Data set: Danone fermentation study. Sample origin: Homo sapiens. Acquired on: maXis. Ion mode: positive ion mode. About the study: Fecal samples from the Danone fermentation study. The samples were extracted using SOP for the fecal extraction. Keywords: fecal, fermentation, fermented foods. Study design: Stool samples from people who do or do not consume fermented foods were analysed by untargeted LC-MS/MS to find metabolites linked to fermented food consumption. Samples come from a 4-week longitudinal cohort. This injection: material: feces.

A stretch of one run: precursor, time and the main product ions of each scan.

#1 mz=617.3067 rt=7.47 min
peaks = [(100.1153,25),(148.0916,26),(175.1462,36),(177.0268,27),(179.0664,32),(195.0579,35),(197.1870,25),(269.1318,45),(275.0297,67),(291.2017,40),(293.1951,27),(311.1666,27),(315.0933,148),(316.0976,28),(318.1603,25),(331.0827,25),(335.1917,25),(351.1466,27),(352.1472,26),(389.1718,58),(401.2637,30),(427.3250,25),(437.3355,25),(481.2570,42),(487.1612,27),(543.2302,40),(561.2430,84),(583.4314,29),(598.4199,29),(599.3480,32),(599.4291,43),(613.4212,35),(614.4299,46),(615.3575,61),(615.4234,109),(617.3080,999)]

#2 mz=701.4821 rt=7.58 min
peaks = [(101.0964,11),(133.0828,16),(135.8624,12),(142.9489,10),(163.1509,12),(184.0726,44),(238.8525,12),(261.1028,11),(298.3146,13),(309.2811,12),(310.2756,37),(311.2838,14),(337.0933,17),(357.1951,13),(365.1353,27),(411.3636,16),(420.2447,16),(436.8912,14),(437.3402,12),(505.3065,12),(538.4398,16),(555.4156,14),(555.8530,13),(583.9620,11),(586.2063,14),(637.4053,12),(681.4702,12),(688.5010,12),(697.4827,14),(697.5352,13),(698.4471,12),(698.5333,14),(699.4380,15),(699.4816,22),(699.9645,13),(701.4801,999)]

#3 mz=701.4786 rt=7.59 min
peaks = [(117.0706,24),(155.1425,21),(159.1210,16),(171.1157,20),(172.1142,18),(184.0728,49),(210.0949,17),(257.1898,16),(284.1104,30),(309.2839,39),(310.2867,44),(329.1823,18),(335.2557,16),(338.3491,16),(363.2876,19),(365.1319,31),(389.2276,19),(389.2906,18),(391.2518,18),(419.2262,52),(449.2249,18),(529.3455,17),(530.3593,16),(583.5246,16),(587.1142,16),(615.3853,28),(639.3516,17),(651.7371,18),(661.9402,20),(697.4346,21),(697.9407,18),(698.4866,24),(698.5235,18),(699.3807,16),(699.4844,62),(701.4818,999)]

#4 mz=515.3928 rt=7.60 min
peaks = [(81.0287,32),(87.0445,28),(131.0874,25),(141.1670,56),(157.1220,32),(167.0727,27),(173.0159,25),(183.0902,28),(233.1588,27),(239.2385,56),(240.2299,30),(256.1629,26),(257.2477,35),(270.8723,30),(287.3134,25),(301.2647,30),(322.1830,25),(325.1337,32),(339.2876,52),(341.2924,25),(359.2228,25),(372.2383,31),(374.0316,33),(381.2722,43),(382.2764,26),(393.1455,42),(395.2881,25),(428.2871,29),(480.2635,35),(498.3624,40),(509.3255,42),(512.3526,86),(513.2673,58),(513.3526,177),(513.3898,59),(515.3870,999)]

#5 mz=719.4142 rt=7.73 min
peaks = [(101.0634,36),(151.1468,36),(184.0768,42),(336.9950,31),(337.1042,999),(338.1049,255),(339.1100,66),(393.3465,31),(405.3008,45),(438.3046,45),(463.2583,32),(489.3384,40),(551.2549,32),(637.4453,32),(700.4753,37),(702.4873,41),(707.4619,51),(716.4884,32),(717.4702,109)]

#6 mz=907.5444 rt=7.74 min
peaks = [(87.0432,21),(95.0885,26),(109.0962,22),(147.1137,25),(165.1254,36),(185.1893,30),(243.1612,23),(249.1129,21),(289.1213,33),(293.1992,21),(309.1308,22),(335.2200,33),(337.1138,22),(369.9872,27),(426.2184,24),(437.2097,41),(459.3338,22),(483.3860,22),(521.3406,22),(523.3616,106),(524.3636,41),(533.3606,29),(547.2435,22),(550.3467,25),(551.3181,29),(559.3616,21),(577.3871,29),(589.2599,20),(599.9128,21),(635.3201,40),(903.5571,29),(903.6455,41),(904.6152,30),(905.5240,20),(905.6287,46),(907.5510,999)]

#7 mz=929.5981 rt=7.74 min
peaks = [(135.0806,46),(248.2844,48),(357.2609,64),(367.1090,75),(401.2867,64),(411.1369,124),(438.2361,45),(445.3110,74),(446.3214,76),(463.2458,55),(471.3337,92),(483.3835,70),(485.3497,44),(489.3361,76),(489.3750,50),(507.2690,68),(515.3497,48),(533.3707,259),(534.3687,68),(551.3235,133),(552.3377,55),(577.3903,134),(595.3160,48),(596.3303,48),(618.3890,44),(741.4775,50),(908.6243,114),(909.6138,67),(925.4996,42),(925.5494,58),(925.6310,52),(926.4697,54),(926.6587,51),(927.5820,47),(927.7122,45),(929.5976,999)]

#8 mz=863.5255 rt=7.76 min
peaks = [(81.0293,17),(140.0642,18),(185.8982,23),(223.0947,18),(239.1417,24),(266.1034,18),(283.0518,17),(319.1316,17),(337.1029,66),(345.1214,19),(357.2764,20),(362.2944,16),(401.2825,51),(415.1779,19),(417.2303,19),(483.3811,21),(493.2350,23),(503.3243,16),(519.3677,19),(525.3682,18),(542.2604,18),(547.2632,28),(548.2687,19),(549.3005,22),(549.3797,16),(551.2509,21),(551.3194,199),(552.3193,24),(553.3441,23),(707.4897,19),(859.6470,32),(860.5661,36),(860.6166,32),(861.5764,35),(861.6279,40),(863.5266,999)]

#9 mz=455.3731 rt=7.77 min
peaks = [(81.0701,122),(97.0989,73),(99.1173,81),(107.0842,100),(121.1037,86),(123.1168,62),(137.0979,65),(147.1171,146),(151.1117,73),(161.1336,138),(162.1270,76),(170.0788,65),(172.9524,65),(187.1500,111),(191.1722,65),(201.1660,81),(213.0681,62),(221.0095,65),(223.0573,59),(258.2296,100),(266.2008,67),(267.2158,59),(268.0487,62),(270.2396,59),(271.2504,59),(275.2440,67),(286.2184,105),(324.2057,65),(358.3173,84),(412.2790,76),(413.3823,78),(423.3620,78),(452.3266,73),(453.3244,127),(453.3838,200),(455.3706,999)]

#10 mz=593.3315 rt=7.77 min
peaks = [(85.0267,49),(97.0942,43),(101.0587,49),(111.1159,33),(118.0833,37),(125.0017,32),(133.0833,34),(163.0632,41),(169.0208,34),(213.0580,36),(213.1218,45),(234.1495,36),(237.0002,33),(264.1133,31),(275.2708,35),(281.1691,33),(293.2198,35),(310.3261,43),(311.2983,36),(371.2884,33),(411.3805,45),(419.2342,46),(422.3581,35),(437.2160,32),(481.1996,45),(516.9905,36),(519.2537,41),(537.2733,65),(538.2789,47),(549.4752,58),(555.4157,37),(582.4151,47),(582.9187,45),(591.3350,106),(591.3929,109),(593.3264,999)]

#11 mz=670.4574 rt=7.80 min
peaks = [(81.0329,56),(101.0514,40),(115.0767,44),(117.0911,64),(149.0416,46),(174.9371,48),(175.1362,69),(186.1212,68),(215.1534,60),(244.1658,44),(253.2137,42),(283.2401,53),(311.2950,85),(313.2438,40),(325.1974,61),(333.1964,60),(353.2632,63),(353.3101,44),(366.1477,47),(377.3378,61),(377.6594,48),(408.7352,47),(487.3318,43),(505.2780,39),(619.3466,43),(621.4349,40),(642.4426,47),(660.1237,65),(663.4300,65),(667.4508,146),(667.5045,282),(667.9914,72),(668.4208,48),(668.4794,236),(668.5868,57),(670.4562,999)]

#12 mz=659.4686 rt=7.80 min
peaks = [(81.0339,262),(117.0900,999),(136.0415,88),(175.1334,387),(186.1245,291),(215.1404,307),(233.0752,104),(233.1702,289),(234.1730,88),(244.1646,312),(255.1589,99),(273.1870,83),(276.7494,83),(287.1326,85),(291.2189,110),(302.2080,192),(313.2732,91),(337.2330,99),(351.2584,150),(357.2414,88),(365.1383,91),(389.7081,83),(401.2892,120),(465.3424,80),(505.3350,110),(607.5098,91),(639.4595,99),(643.4479,158),(657.4211,438)]

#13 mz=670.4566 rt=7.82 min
peaks = [(108.0633,27),(117.0640,19),(117.0898,57),(121.1002,38),(149.0645,23),(175.1346,44),(186.1288,46),(193.1138,27),(215.1476,49),(233.1749,52),(234.1795,22),(244.1668,52),(273.1911,46),(328.3381,22),(353.1074,24),(357.2986,24),(360.2341,21),(366.1472,24),(561.3654,22),(633.1121,19),(640.5482,24),(649.0714,23),(661.4627,23),(667.4985,181),(667.9781,121),(668.3724,22),(668.4799,116),(670.4562,999)]

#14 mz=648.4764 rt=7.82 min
peaks = [(108.0896,35),(117.0907,181),(137.1063,53),(164.0865,37),(175.1325,122),(204.1539,97),(233.1739,85),(337.1028,999),(338.1095,126),(645.3840,38),(645.4280,47),(645.4772,83),(646.4733,42)]

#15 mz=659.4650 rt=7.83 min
peaks = [(76.0793,142),(81.0306,382),(87.0401,129),(99.0834,231),(115.0733,109),(117.0902,999),(157.1035,188),(175.1323,824),(181.1251,125),(185.1394,119),(186.1245,992),(215.1441,313),(233.1770,142),(244.1681,313),(273.6971,158),(291.2275,237),(337.1116,115),(341.8213,112),(349.2633,145),(357.2812,171),(389.2479,201),(427.3520,109),(447.8387,155),(483.3244,119),(505.3311,139),(563.3711,115),(622.4208,119),(643.4579,237),(652.4274,115),(656.5050,115),(657.3941,244),(657.4417,201),(657.4782,260)]

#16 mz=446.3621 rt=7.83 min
peaks = [(83.0855,37),(101.0701,36),(115.0525,53),(116.0573,36),(117.0684,65),(119.0887,50),(121.1012,34),(145.0628,95),(159.1122,34),(161.1228,34),(162.0906,999),(163.0890,102),(170.1096,64),(173.0971,42),(180.1029,233),(181.0970,76),(203.1167,36),(207.8065,39),(225.0751,42),(269.1912,73),(280.2056,43),(283.1453,39),(315.0981,67),(385.2811,45),(390.1827,36),(409.3636,46),(411.2716,46),(411.3621,77),(413.3397,45),(414.3912,56),(427.3679,47),(428.3558,70),(443.3138,42),(443.3657,47),(444.3451,99),(446.3647,387)]

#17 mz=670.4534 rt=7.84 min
peaks = [(101.0962,25),(117.0902,73),(175.1314,45),(186.1284,49),(215.1470,26),(233.1778,29),(244.1593,31),(255.1585,52),(258.1873,24),(273.1878,31),(302.1835,24),(302.2095,20),(311.3065,20),(331.2339,33),(353.2973,20),(365.0947,23),(365.1373,64),(389.2573,22),(447.2949,35),(503.3573,30),(563.3735,39),(594.1922,27),(652.4503,21),(659.4644,23),(659.9629,37),(660.4474,20),(666.4513,36),(667.4448,46),(667.5117,126),(667.8983,22),(667.9829,83),(668.4828,95),(668.5168,96),(670.4572,999)]

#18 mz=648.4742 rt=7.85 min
peaks = [(87.0515,39),(88.0453,39),(99.0804,60),(101.0946,38),(115.0735,102),(117.0906,233),(161.1347,52),(166.1314,36),(175.1316,145),(204.0257,42),(204.1525,156),(233.1739,162),(261.2240,32),(262.1949,38),(291.2202,104),(310.8712,43),(326.2283,31),(329.6798,39),(337.1028,999),(338.1098,141),(639.3985,39),(645.3672,84),(645.4385,38),(648.4703,57)]

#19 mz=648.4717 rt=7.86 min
peaks = [(99.0827,34),(117.0891,139),(117.9458,36),(137.1082,56),(141.0556,35),(146.1108,33),(166.1270,32),(175.1348,261),(204.1535,87),(204.1756,40),(217.1088,49),(233.1721,64),(262.1934,45),(267.8124,36),(291.2302,33),(300.7227,32),(337.1036,999),(338.1059,200),(495.3295,31),(639.4310,46),(645.4355,37),(645.4747,71),(646.4294,44)]

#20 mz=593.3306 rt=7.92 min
peaks = [(99.0785,77),(153.0506,77),(161.0972,80),(175.1473,83),(183.0257,83),(213.0685,138),(229.0703,80),(233.0777,132),(241.1695,80),(293.2169,101),(310.3059,110),(327.3213,141),(327.3537,89),(367.1130,113),(429.3551,98),(465.2097,101),(499.2927,104),(531.3301,120),(533.3480,86),(534.3863,86),(547.4570,86),(551.3832,159),(552.3740,83),(554.4853,101),(566.3297,83),(577.8423,116),(578.5245,92),(579.4315,86),(582.3593,175),(582.8798,98),(583.3901,86),(589.4144,104),(590.4043,187),(590.4701,92),(591.4000,438),(593.3339,999)]

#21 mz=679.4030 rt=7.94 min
peaks = [(83.0486,34),(99.0764,37),(101.0961,64),(164.9305,35),(165.0907,40),(177.1656,36),(183.0319,46),(195.1413,37),(210.1187,42),(229.0266,33),(249.0963,46),(271.2023,34),(291.7174,40),(305.2799,70),(309.2742,71),(337.1025,345),(338.1087,90),(339.1027,34),(351.3086,37),(364.6532,39),(365.0721,52),(365.1349,999),(366.1387,307),(368.9849,41),(372.2568,36),(401.2858,38),(402.2707,36),(451.3391,34),(506.9659,36),(525.4011,34),(573.3239,43),(676.4529,35),(677.3630,40),(677.4093,184),(677.4656,67),(679.4092,527)]

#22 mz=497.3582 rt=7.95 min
peaks = [(89.0570,35),(242.2795,39),(381.2788,61),(494.5656,999),(495.5685,445),(497.3563,158)]

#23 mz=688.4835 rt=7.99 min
peaks = [(81.0284,182),(99.0817,278),(115.0753,231),(117.0923,999),(141.0199,141),(151.0063,111),(153.0054,94),(157.1248,138),(169.0148,108),(175.1321,653),(196.9933,176),(215.1138,94),(215.1456,135),(231.1470,94),(233.1816,205),(244.1611,322),(261.0711,94),(273.1902,284),(302.2079,97),(302.7070,161),(312.1041,117),(331.2253,287),(395.2086,182),(403.2055,94),(479.2518,117),(480.2525,100),(497.2769,246),(505.3362,135),(606.6018,100),(643.4473,111),(686.4662,258),(686.7988,114)]

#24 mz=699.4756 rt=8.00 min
peaks = [(81.0320,48),(117.0932,99),(118.0965,25),(123.1180,26),(175.1354,90),(186.1261,52),(195.1222,24),(215.1457,39),(291.2158,22),(302.1862,19),(337.1061,28),(340.7510,21),(389.2717,22),(390.2545,22),(401.2288,31),(447.2997,39),(622.4568,21),(688.4896,43),(689.4908,22),(695.5690,20),(697.0076,157),(697.4397,41),(697.5059,142),(699.4760,999)]

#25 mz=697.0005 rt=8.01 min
peaks = [(79.0582,328),(81.0353,265),(115.0740,440),(117.0909,999),(148.1267,238),(175.1010,286),(175.1325,950),(191.1067,238),(225.1195,259),(233.1698,468),(234.1715,245),(242.2785,245),(244.1629,566),(291.2145,405),(331.2361,328),(345.9537,217),(360.2427,342),(384.3985,245),(389.2428,238),(441.2512,210),(505.3176,286),(661.4482,245),(688.4819,230),(688.9888,314),(690.4544,328),(693.4611,224),(694.3860,230),(694.7749,217),(695.0326,412),(695.4720,356),(696.9926,852)]

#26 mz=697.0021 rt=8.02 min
peaks = [(81.0725,164),(117.0904,999),(118.0891,126),(139.0745,126),(157.1208,141),(175.1320,275),(186.1252,381),(215.1277,221),(215.1521,236),(221.1195,141),(227.1783,126),(233.1762,133),(244.1641,214),(271.2159,126),(273.1836,145),(275.1900,160),(331.2108,297),(331.2416,141),(333.2644,126),(337.1008,141),(389.2695,149),(445.3076,164),(447.2947,156),(476.8530,137),(505.3405,122),(530.3318,122),(553.3359,118),(603.4067,206),(662.4713,183),(677.3779,145),(694.4761,175),(695.4965,145),(697.0038,576)]

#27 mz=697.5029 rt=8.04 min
peaks = [(101.0988,298),(115.0728,248),(117.0704,265),(155.1112,254),(175.1316,579),(186.1200,635),(215.1482,536),(233.1647,298),(244.1629,519),(272.6952,226),(273.1857,541),(309.2512,215),(311.2981,226),(313.2004,226),(331.2209,243),(331.6683,270),(337.0558,199),(389.2526,199),(397.2183,215),(399.2476,199),(407.2920,497),(447.2881,304),(487.3543,237),(505.3308,226),(563.3925,436),(574.4197,226),(621.4125,204),(662.4476,237),(678.4556,199),(686.0075,292),(688.4874,403),(688.9940,397),(694.4733,298),(694.5247,524),(695.5273,248),(697.4953,999)]

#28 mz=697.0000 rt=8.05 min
peaks = [(95.0885,232),(99.0821,277),(117.0903,313),(118.0963,164),(157.1192,218),(175.1342,568),(215.1461,277),(233.1729,377),(235.1666,286),(244.1645,495),(273.1858,241),(302.7104,218),(311.2946,604),(338.1079,173),(355.2672,200),(382.3124,236),(389.2576,400),(414.3290,168),(418.7885,200),(447.2844,272),(558.2803,177),(563.3862,182),(622.4210,259),(679.4615,259),(680.4778,195),(688.4892,377),(688.9776,263),(689.4918,218),(694.4787,313),(694.5244,254),(695.4608,186),(696.9920,999)]

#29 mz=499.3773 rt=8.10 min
peaks = [(81.0714,24),(100.0347,33),(119.0656,30),(143.0880,28),(155.0840,50),(169.0848,30),(181.1268,34),(188.0681,29),(193.1906,32),(214.1721,51),(227.0092,37),(240.8366,28),(277.0297,40),(313.2698,26),(317.2667,28),(325.2788,41),(326.2575,34),(330.2937,26),(355.2515,44),(387.0467,29),(425.4574,45),(448.2851,32),(459.3264,51),(465.3613,26),(479.3391,34),(479.4097,34),(480.3927,30),(484.4075,37),(496.3111,36),(496.4380,32),(496.5698,87),(497.3258,72),(497.3597,75),(497.4078,33),(497.5612,41),(499.3734,999)]

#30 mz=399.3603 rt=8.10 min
peaks = [(82.0740,259),(95.0545,194),(95.0827,141),(109.1036,259),(121.0916,200),(137.1350,282),(149.1340,264),(157.1018,294),(157.1278,182),(159.1167,464),(161.0957,264),(161.1281,264),(170.1022,147),(171.1167,488),(175.1114,282),(177.1237,159),(177.1662,241),(191.1157,141),(191.1791,141),(197.1362,359),(199.1428,253),(201.1264,341),(201.1686,223),(206.0094,147),(211.0548,159),(212.1495,188),(233.2251,164),(241.1979,182),(248.2440,194),(254.2733,235),(255.2103,159),(285.2442,253),(381.3436,400),(397.3593,282),(397.4492,194),(399.3570,999)]

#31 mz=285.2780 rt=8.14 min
peaks = [(81.0661,76),(83.0842,73),(85.0998,179),(99.1175,70),(103.0766,126),(110.9719,63),(113.1328,93),(135.1164,63),(141.1645,73),(143.1059,63),(160.9683,76),(164.9347,103),(177.1645,53),(196.1444,70),(207.9364,53),(215.2080,106),(224.7521,53),(257.8818,63),(261.8951,73),(265.2526,96),(266.2364,90),(268.1956,66),(268.2612,56),(269.2026,90),(279.9005,70),(285.2810,999)]

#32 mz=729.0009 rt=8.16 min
peaks = [(81.0312,91),(81.0685,58),(87.0454,106),(117.0911,134),(133.0992,83),(151.0784,58),(159.0832,51),(166.1277,55),(175.1423,123),(197.1185,58),(224.1286,55),(231.1325,55),(233.1692,58),(252.1887,65),(273.2068,81),(279.2009,53),(281.0552,51),(293.2033,51),(313.2271,81),(357.2772,53),(423.3725,51),(426.3126,60),(427.2149,56),(429.2881,68),(513.3721,61),(630.3530,55),(718.5090,55),(725.6187,96),(725.8370,70),(725.9296,75),(726.0267,177),(726.5255,230),(726.6254,114),(727.4637,73),(727.4935,89),(729.0005,999)]

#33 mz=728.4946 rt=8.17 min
peaks = [(87.0409,46),(117.0919,124),(131.0891,29),(161.1389,29),(175.1321,121),(186.1271,65),(187.9462,31),(243.1589,29),(244.1581,34),(251.1988,31),(273.1931,36),(276.1627,38),(301.0479,51),(314.2156,28),(331.2254,28),(356.7293,36),(358.2752,35),(389.2489,45),(412.2913,38),(429.2822,44),(447.3056,35),(537.8710,28),(582.3278,31),(621.4528,34),(655.3456,28),(717.5089,39),(724.4676,48),(725.3915,29),(725.4981,33),(725.5455,53),(725.5996,55),(726.0195,135),(726.4147,43),(726.5319,209),(726.9467,30),(728.4989,999)]

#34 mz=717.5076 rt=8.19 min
peaks = [(87.0421,131),(99.0821,266),(117.0918,588),(138.0933,218),(139.0720,176),(147.1150,162),(175.1322,999),(186.1240,595),(215.1469,750),(233.1736,660),(244.1712,615),(245.1580,142),(262.1950,190),(273.1897,411),(291.2166,332),(293.0622,173),(302.2086,263),(302.7044,245),(313.1959,169),(328.7596,152),(331.1436,131),(331.2101,176),(371.2373,194),(389.2475,190),(407.3079,232),(414.3005,169),(446.2742,135),(487.3284,156),(536.4672,149),(544.3654,149),(551.3913,128),(622.4138,173),(679.4478,225),(699.5317,131),(715.4349,156),(715.5182,263)]

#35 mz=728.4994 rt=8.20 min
peaks = [(108.0864,23),(115.0745,20),(117.0904,55),(137.1025,30),(157.0957,33),(175.1301,75),(186.1295,17),(215.1318,23),(244.1655,38),(273.1854,19),(291.2189,25),(331.2024,17),(389.2524,22),(390.2574,21),(447.2930,22),(503.3127,17),(505.3387,46),(552.5007,21),(553.5100,18),(563.3854,28),(570.4929,18),(621.4156,29),(622.4205,23),(717.5152,17),(718.0317,25),(724.4635,21),(724.9711,29),(725.4152,27),(725.5003,34),(726.0190,137),(726.5215,125),(726.6328,17),(728.5003,999)]

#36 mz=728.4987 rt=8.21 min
peaks = [(87.0455,16),(117.0897,70),(175.1318,45),(186.1233,28),(186.2298,17),(215.1452,22),(233.1733,46),(244.1633,25),(273.1865,49),(302.2066,17),(302.7103,19),(349.2500,17),(371.2465,15),(389.2478,22),(418.2845,15),(418.7997,15),(505.3318,32),(534.3810,16),(564.3938,23),(570.5038,40),(571.5129,17),(679.4542,16),(717.5067,20),(718.0124,23),(718.5245,16),(724.3788,17),(724.4808,16),(724.9697,19),(725.0068,20),(725.4147,19),(725.4832,29),(725.5367,17),(725.9255,16),(726.0201,132),(726.5280,91),(728.5000,999)]

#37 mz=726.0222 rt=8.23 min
peaks = [(117.0907,455),(137.1085,101),(157.1029,103),(175.1317,308),(186.1240,201),(215.1407,100),(215.1669,96),(233.1723,345),(255.1565,124),(302.2072,148),(302.7092,89),(323.0846,144),(360.2524,130),(387.2285,84),(389.2524,213),(423.3587,107),(429.2767,84),(447.2898,132),(505.3261,119),(563.3705,133),(593.3417,167),(621.3156,82),(667.3422,91),(679.4613,178),(722.4884,176),(722.5894,503),(723.3284,117),(723.3881,999),(723.4810,233),(723.5323,164),(723.5911,267),(724.0457,135),(724.4011,670),(724.4704,553),(726.0186,594)]

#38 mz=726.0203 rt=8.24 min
peaks = [(87.0458,145),(99.0823,164),(101.0986,143),(108.0872,119),(115.0754,125),(117.0904,530),(133.0869,113),(175.1309,340),(215.1463,307),(233.1721,221),(244.1677,190),(253.2034,127),(272.1610,98),(273.1844,131),(291.2167,121),(331.2335,117),(331.7285,150),(389.2557,174),(429.2818,106),(505.3236,160),(621.4153,115),(679.4605,213),(715.5252,106),(717.5148,147),(722.4969,129),(722.5906,500),(723.3998,999),(723.4858,293),(723.5418,221),(723.6051,209),(724.2703,98),(724.3925,393),(724.4698,407),(726.0148,438)]

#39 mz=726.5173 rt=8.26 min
peaks = [(87.0461,166),(101.0942,204),(115.0754,150),(117.0904,484),(157.1098,159),(175.1308,241),(176.1387,117),(186.1244,199),(215.1419,124),(215.1635,124),(233.1703,175),(251.1813,140),(255.1559,124),(273.1881,204),(302.2080,227),(329.1978,108),(331.2333,147),(337.1079,122),(349.2624,122),(389.2468,229),(447.2857,136),(505.3410,108),(563.3748,152),(621.4149,173),(667.3356,175),(717.4738,150),(718.0053,147),(722.6053,124),(723.3919,999),(723.4615,405),(724.3932,435),(724.4707,309),(724.5295,215),(724.9740,468)]

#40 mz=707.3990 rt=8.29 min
peaks = [(88.0479,23),(108.0849,21),(117.0906,65),(137.1047,65),(157.1241,47),(175.1312,152),(176.1313,22),(184.0734,27),(204.1542,49),(233.1720,55),(234.1814,24),(251.1748,26),(259.2160,22),(262.1933,24),(273.7909,26),(287.0293,45),(291.2136,29),(315.0175,24),(319.1204,21),(333.0121,34),(335.1624,21),(337.1098,24),(365.1368,143),(366.1378,21),(503.1932,26),(505.2766,27),(521.2000,27),(533.2804,30),(605.3345,22),(631.3472,50),(651.2219,25),(651.3322,135),(652.3421,57),(704.6381,22),(705.4423,78),(707.3963,999)]
